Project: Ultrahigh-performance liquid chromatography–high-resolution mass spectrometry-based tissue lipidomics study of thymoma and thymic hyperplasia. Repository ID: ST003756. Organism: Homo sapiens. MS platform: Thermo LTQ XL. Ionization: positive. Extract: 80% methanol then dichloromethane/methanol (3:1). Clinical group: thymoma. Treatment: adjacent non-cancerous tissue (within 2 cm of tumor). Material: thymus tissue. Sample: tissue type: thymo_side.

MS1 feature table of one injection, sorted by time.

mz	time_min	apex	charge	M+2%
769.631	15.78	1.1e4	1	-
900.741	15.78	7.1e3	1	-
923.766	15.78	7.0e3	-	-
144.102	15.78	6.5e3	-	-
811.620	15.80	7.6e3	1	-
429.349	15.80	6.2e3	-	-
795.645	15.81	9.2e3	1	-
429.380	15.81	7.0e3	-	-
821.662	15.83	1.5e4	1	-
837.635	15.83	1.2e4	1	21
221.060	15.85	1.3e4	-	-
429.433	15.86	6.1e3	-	-
189.097	15.88	2.4e4	-	-
200.128	15.88	9.3e3	-	-
104.070	15.88	8.0e3	-	-
847.678	15.90	1.0e4	1	-
863.651	15.90	9.4e3	1	-
872.759	15.90	9.0e3	-	-
918.753	15.95	2.6e4	1	-
873.693	15.95	1.8e4	1	20
752.675	15.95	1.6e4	1	-
889.667	15.95	1.4e4	1	18
880.717	15.96	5.0e4	1	19
899.708	15.96	3.3e4	1	21
908.747	15.96	1.8e4	-	-
429.417	15.96	1.6e4	-	-
972.800	15.96	9.9e3	-	-
324.217	15.96	9.5e3	-	-
429.359	15.96	6.1e3	-	-
915.683	15.98	3.8e4	1	-
102.533	15.98	1.2e4	-	-
779.694	15.98	8.6e3	-	-
457.399	15.98	8.0e3	-	-
130.159	15.99	2.4e4	-	-
384.365	15.99	9.8e3	-	-
189.102	16.01	4.8e4	-	-
944.769	16.01	2.9e4	1	-
995.330	16.01	1.8e4	1	39
994.329	16.01	1.7e4	-	-
909.750	16.01	1.2e4	-	-
338.333	16.01	1.1e4	-	-
116.107	16.01	1.0e4	-	-
973.803	16.01	7.1e3	1	-
802.764	16.03	2.5e4	1	14
778.691	16.03	2.0e4	-	-
847.820	16.03	1.3e4	1	-
458.439	16.03	8.7e3	-	-
385.342	16.03	8.2e3	-	-
776.747	16.03	7.7e3	-	-
922.844	16.03	7.4e3	1	-
925.794	16.03	5.9e3	-	-
385.339	16.04	6.0e3	-	-
485.467	16.06	1.8e4	1	-
804.706	16.06	1.3e4	-	-
894.810	16.06	1.3e4	1	-
858.754	16.06	7.7e3	-	-
830.723	16.08	1.2e4	1	-
200.134	16.08	9.2e3	-	-
771.646	16.09	9.9e3	1	-
948.858	16.09	7.4e3	-	-
740.676	16.13	4.9e4	1	13
797.662	16.13	2.4e4	1	-
813.636	16.13	1.6e4	1	-
882.753	16.13	1.5e4	-	-
846.729	16.13	7.8e3	-	-
839.651	16.14	2.4e4	1	19
856.738	16.14	2.1e4	1	-
820.758	16.14	1.2e4	-	-
805.710	16.14	7.2e3	-	-
949.861	16.14	5.9e3	-	-
823.678	16.16	3.3e4	1	12
1185.034	16.16	6.0e3	-	-
849.694	16.17	4.0e4	-	-
865.668	16.17	2.7e4	1	26
384.323	16.17	9.6e3	-	-
844.663	16.19	6.9e3	-	-
205.086	16.19	6.8e3	-	-
163.115	16.20	3.5e4	-	-
384.334	16.20	2.9e4	-	-
384.360	16.20	2.9e4	-	-
883.756	16.20	9.9e3	-	-
283.283	16.20	6.7e3	-	-
819.763	16.20	6.3e3	-	-
163.004	16.22	5.0e4	-	-
870.800	16.22	3.6e4	1	25
870.712	16.22	2.5e4	1	32
871.796	16.22	2.1e4	1	-
850.697	16.22	1.9e4	1	-
800.659	16.22	1.7e4	1	-
121.124	16.22	1.6e4	-	-
429.419	16.22	1.4e4	-	-
821.726	16.22	1.3e4	-	-
870.813	16.22	1.3e4	1	71
866.782	16.22	1.1e4	-	-
845.704	16.22	8.5e3	-	-
338.326	16.22	7.9e3	-	-
163.226	16.22	6.4e3	-	-
792.736	16.22	6.4e3	-	-
818.684	16.22	6.2e3	-	-
227.165	16.22	5.9e3	-	-
896.740	16.24	4.1e4	-	-
897.730	16.24	2.1e4	1	-
200.128	16.24	1.6e4	-	-
896.853	16.24	1.4e4	1	-
896.680	16.24	1.4e4	-	-
572.441	16.24	9.4e3	1	-
618.276	16.24	6.1e3	-	-
754.691	16.25	1.9e4	-	-
429.357	16.25	1.1e4	-	-
800.506	16.25	8.0e3	-	-
939.819	16.25	7.3e3	-	-
200.125	16.25	6.6e3	-	-
926.728	16.25	6.5e3	-	-
875.710	16.27	6.9e4	1	20
891.683	16.27	5.7e4	1	18
950.811	16.27	1.4e4	-	-
102.309	16.27	9.5e3	-	-
224.196	16.27	9.3e3	-	-
966.050	16.27	7.9e3	-	-
908.768	16.27	7.5e3	-	-
102.757	16.28	5.0e4	-	-
897.805	16.28	3.5e4	1	-
102.869	16.28	2.7e4	-	-
384.356	16.28	2.5e4	-	-
1068.348	16.28	2.0e4	1	-
768.690	16.28	1.9e4	1	-
974.816	16.28	1.8e4	-	-
870.637	16.28	8.0e3	-	-
217.692	16.28	8.0e3	-	-
198.270	16.30	2.0e4	-	-
755.694	16.30	1.1e4	-	-
808.724	16.30	8.2e3	-	-
940.794	16.30	8.2e3	1	-
897.832	16.30	7.9e3	-	-
941.699	16.30	6.3e3	-	-
871.699	16.30	6.3e3	-	-
429.362	16.31	1.0e4	-	-
938.816	16.31	9.7e3	-	-
700.627	16.31	7.6e3	-	-
925.724	16.31	6.9e3	-	-
853.727	16.31	6.0e3	-	-
804.780	16.33	4.0e4	1	-
849.838	16.33	9.0e3	1	-
1134.890	16.33	7.8e3	-	-
912.800	16.34	2.5e4	-	-
950.796	16.34	1.1e4	-	-
130.086	16.34	8.3e3	-	-
790.673	16.34	6.7e3	-	-
778.764	16.34	6.3e3	-	-
272.938	16.34	6.0e3	-	-
888.786	16.34	5.9e3	-	-
445.367	16.36	6.8e4	1	-
780.708	16.36	6.6e4	1	-
953.798	16.36	9.6e3	-	-
1135.891	16.36	9.1e3	-	-
256.264	16.36	6.1e3	-	-
432.237	16.36	5.9e3	-	-
976.831	16.37	1.6e4	1	28
863.710	16.37	6.4e3	-	-
830.795	16.37	6.1e3	-	-
927.740	16.39	1.5e4	1	-
975.819	16.39	1.1e4	-	-
952.794	16.39	9.5e3	-	-
796.744	16.39	7.4e3	-	-
384.375	16.39	6.2e3	-	-
102.534	16.41	3.1e4	-	-
860.758	16.41	1.5e4	-	-
102.645	16.41	1.4e4	-	-
944.717	16.41	8.3e3	-	-
943.713	16.41	8.3e3	-	-
141.113	16.41	6.8e3	-	-
815.652	16.42	6.4e3	-	-
383.335	16.44	6.7e3	-	-
851.710	16.45	6.7e4	1	-
876.792	16.45	6.0e4	1	-
820.785	16.45	1.7e4	1	-
431.379	16.45	7.0e3	-	-
867.684	16.47	3.7e4	1	27
825.694	16.47	3.3e4	1	-
384.335	16.47	2.9e4	1	-
875.808	16.47	2.8e4	-	-
841.668	16.47	2.5e4	1	-
200.133	16.47	2.0e4	-	-
846.825	16.47	1.7e4	1	-
1142.364	16.47	1.1e4	-	-
847.709	16.47	1.0e4	-	-
384.373	16.47	8.8e3	-	-
1122.888	16.47	7.9e3	-	-
847.721	16.48	2.3e4	1	-
1144.363	16.48	1.3e4	1	-
799.679	16.48	1.2e4	-	-
211.692	16.48	1.2e4	-	-
846.630	16.48	1.0e4	-	-
829.708	16.48	8.3e3	-	-
823.746	16.50	3.5e4	-	-
384.338	16.50	2.9e4	1	-
847.796	16.50	2.8e4	-	-
926.843	16.50	2.0e4	-	-
899.849	16.50	1.6e4	1	-
898.662	16.50	1.4e4	-	-
950.799	16.50	1.3e4	-	-
914.789	16.50	9.6e3	-	-
873.805	16.51	6.7e4	-	-
894.702	16.51	6.3e4	-	-
904.742	16.51	5.8e4	-	-
903.808	16.51	3.7e4	1	-
338.333	16.51	2.3e4	1	-
1143.366	16.51	1.1e4	-	-
873.590	16.51	8.8e3	-	-
820.802	16.51	7.0e3	-	-
929.824	16.53	3.1e4	-	-
218.196	16.53	3.0e4	2	-
200.129	16.53	2.9e4	-	-
873.858	16.53	2.8e4	1	-
338.328	16.53	2.4e4	-	-
224.700	16.53	2.0e4	-	-
899.712	16.53	1.8e4	1	-
218.446	16.53	1.6e4	-	-
873.009	16.53	1.5e4	-	-
872.551	16.53	1.4e4	1	-
872.996	16.53	1.3e4	-	-
873.029	16.53	1.2e4	2	-
873.134	16.53	1.2e4	2	-
618.308	16.53	1.1e4	-	-
856.735	16.53	9.4e3	-	-
873.604	16.53	8.9e3	-	-
1069.852	16.53	6.4e3	-	-
211.943	16.53	6.3e3	-	-
524.860	16.53	6.0e3	-	-
873.685	16.54	2.3e4	-	-
429.382	16.54	1.5e4	-	-
954.849	16.54	1.3e4	-	-
872.564	16.54	1.3e4	3	-
224.950	16.54	1.2e4	-	-
241.528	16.54	1.0e4	-	-
943.815	16.54	9.7e3	-	-
872.481	16.54	9.0e3	2	-
198.185	16.54	9.0e3	-	-
221.412	16.54	7.2e3	-	-
218.321	16.54	6.9e3	-	-
457.400	16.54	6.4e3	-	-
100.202	16.56	5.4e4	-	-
901.826	16.56	2.8e4	-	-
872.601	16.56	2.0e4	3	-
916.794	16.56	1.9e4	-	-
872.633	16.56	1.7e4	3	-
910.784	16.56	1.4e4	1	-
873.893	16.56	1.3e4	-	-
956.863	16.56	1.2e4	-	-
898.643	16.56	1.1e4	-	-
244.191	16.56	1.0e4	-	-
1043.835	16.56	9.8e3	1	-
894.812	16.56	8.2e3	-	-
793.054	16.56	7.5e3	-	-
102.981	16.57	4.9e4	-	-
872.842	16.57	4.4e4	1	18
200.131	16.57	2.6e4	-	-
905.745	16.57	2.2e4	-	-
800.515	16.57	1.5e4	-	-
103.093	16.57	1.5e4	-	-
940.831	16.57	1.4e4	1	-
966.104	16.57	1.4e4	-	-
850.763	16.57	1.3e4	-	-
599.471	16.57	9.8e3	-	-
856.746	16.57	8.7e3	-	-
225.202	16.57	7.3e3	-	-
982.878	16.57	7.0e3	-	-
315.465	16.57	6.6e3	-	-
895.706	16.59	1.8e4	-	-
1136.903	16.59	1.4e4	1	-
862.789	16.59	1.4e4	-	-
942.811	16.59	1.4e4	-	-
873.909	16.59	1.2e4	-	-
898.993	16.59	9.9e3	-	-
872.517	16.59	9.0e3	-	-
114.091	16.59	8.1e3	-	-
837.729	16.59	6.5e3	-	-
172.133	16.59	6.5e3	-	-
299.306	16.59	5.9e3	-	-
104.107	16.60	3.0e4	-	-
384.366	16.60	1.3e4	-	-
881.756	16.60	9.5e3	1	-
426.321	16.60	8.4e3	-	-
205.086	16.60	6.0e3	-	-
836.760	16.62	3.1e4	-	-
663.452	16.62	7.8e3	-	-
166.086	16.62	5.9e3	-	-
782.723	16.63	5.7e4	1	-
198.267	16.63	2.5e4	-	-
898.719	16.63	8.7e3	-	-
855.752	16.63	6.1e3	-	-
914.816	16.66	5.6e4	1	16
102.757	16.66	3.6e4	-	-
200.133	16.66	1.4e4	-	-
929.754	16.66	1.2e4	-	-
945.729	16.66	1.2e4	-	-
881.699	16.66	7.4e3	1	-
839.710	16.66	6.7e3	-	-
978.847	16.68	1.5e4	1	-
865.725	16.68	1.2e4	1	-
872.847	16.68	1.1e4	-	-
120.044	16.68	9.7e3	-	-
384.326	16.68	9.6e3	-	-
784.730	16.68	9.1e3	-	-
912.799	16.69	2.6e4	1	-
102.869	16.69	1.7e4	-	-
872.734	16.69	1.6e4	-	-
236.113	16.69	1.3e4	-	-
811.761	16.69	7.5e3	-	-
401.373	16.71	7.2e3	-	-
116.107	16.71	6.1e3	-	-
870.704	16.72	1.7e4	-	-
843.685	16.72	1.2e4	-	-
227.164	16.74	7.3e3	-	-
828.713	16.76	1.1e4	-	-
287.074	16.76	9.2e3	-	-
339.332	16.76	7.2e3	-	-
874.902	16.77	2.9e4	1	-
848.836	16.77	2.0e4	1	-
848.857	16.77	1.2e4	-	-
103.317	16.77	6.8e3	-	-
874.851	16.79	6.3e4	1	56
900.747	16.79	5.4e4	1	-
874.694	16.79	4.1e4	1	-
874.890	16.79	3.5e4	1	-
874.633	16.79	2.6e4	1	-
874.545	16.79	2.0e4	2	-
900.677	16.79	1.8e4	1	-
901.705	16.79	1.3e4	-	-
198.345	16.79	9.4e3	-	-
200.131	16.80	3.3e4	-	-
875.916	16.80	3.1e4	-	-
218.950	16.80	2.2e4	-	-
875.935	16.80	2.2e4	-	-
931.841	16.80	2.2e4	-	-
827.710	16.80	1.5e4	-	-
212.196	16.80	1.3e4	-	-
601.488	16.80	1.0e4	-	-
945.828	16.80	9.5e3	-	-
429.340	16.80	7.3e3	-	-
283.839	16.80	7.2e3	-	-
945.859	16.80	6.6e3	-	-
283.742	16.81	5.7e4	-	-
853.726	16.81	4.8e4	1	21
905.825	16.81	4.3e4	-	-
218.700	16.81	4.1e4	2	-
875.719	16.81	3.8e4	-	-
869.700	16.81	3.1e4	-	-
928.856	16.81	2.9e4	-	-
429.396	16.81	2.5e4	-	-
225.203	16.81	2.5e4	-	-
918.810	16.81	1.7e4	1	-
966.128	16.81	1.7e4	-	-
931.853	16.81	1.5e4	-	-
241.534	16.81	1.3e4	-	-
1045.853	16.81	1.2e4	-	-
618.323	16.81	1.2e4	-	-
221.916	16.81	1.1e4	-	-
218.825	16.81	1.1e4	-	-
874.482	16.81	1.1e4	2	-
315.474	16.81	9.7e3	-	-
857.773	16.81	9.2e3	-	-
283.548	16.81	8.3e3	-	-
524.658	16.81	7.8e3	-	-
320.975	16.81	5.9e3	-	-
848.745	16.83	7.3e4	1	22
849.804	16.83	5.6e4	-	-
876.765	16.83	5.2e4	1	-
198.264	16.83	4.4e4	-	-
384.356	16.83	4.4e4	-	-
384.339	16.83	4.3e4	1	-
200.133	16.83	3.0e4	-	-
429.390	16.83	2.5e4	-	-
901.888	16.83	1.9e4	-	-
429.415	16.83	1.9e4	-	-
822.732	16.83	1.8e4	-	-
958.879	16.83	1.7e4	1	-
874.527	16.83	1.4e4	2	-
225.454	16.83	1.4e4	-	-
839.746	16.83	1.1e4	-	-
384.325	16.83	9.9e3	-	-
198.183	16.83	9.7e3	-	-
877.819	16.84	4.2e4	-	-
428.336	16.84	1.9e4	-	-
800.524	16.84	1.7e4	-	-
978.848	16.84	1.2e4	-	-
875.096	16.84	1.1e4	2	-
602.488	16.84	1.0e4	-	-
1138.924	16.84	9.9e3	-	-
874.736	16.86	5.2e4	-	-
874.719	16.86	4.4e4	-	-
901.857	16.86	4.4e4	-	-
922.732	16.86	4.2e4	-	-
848.818	16.86	3.7e4	-	-
384.336	16.86	3.3e4	1	-
103.205	16.86	3.3e4	-	-
273.494	16.86	2.0e4	-	-
856.777	16.86	9.6e3	-	-
871.705	16.86	9.4e3	-	-
865.760	16.86	7.7e3	-	-
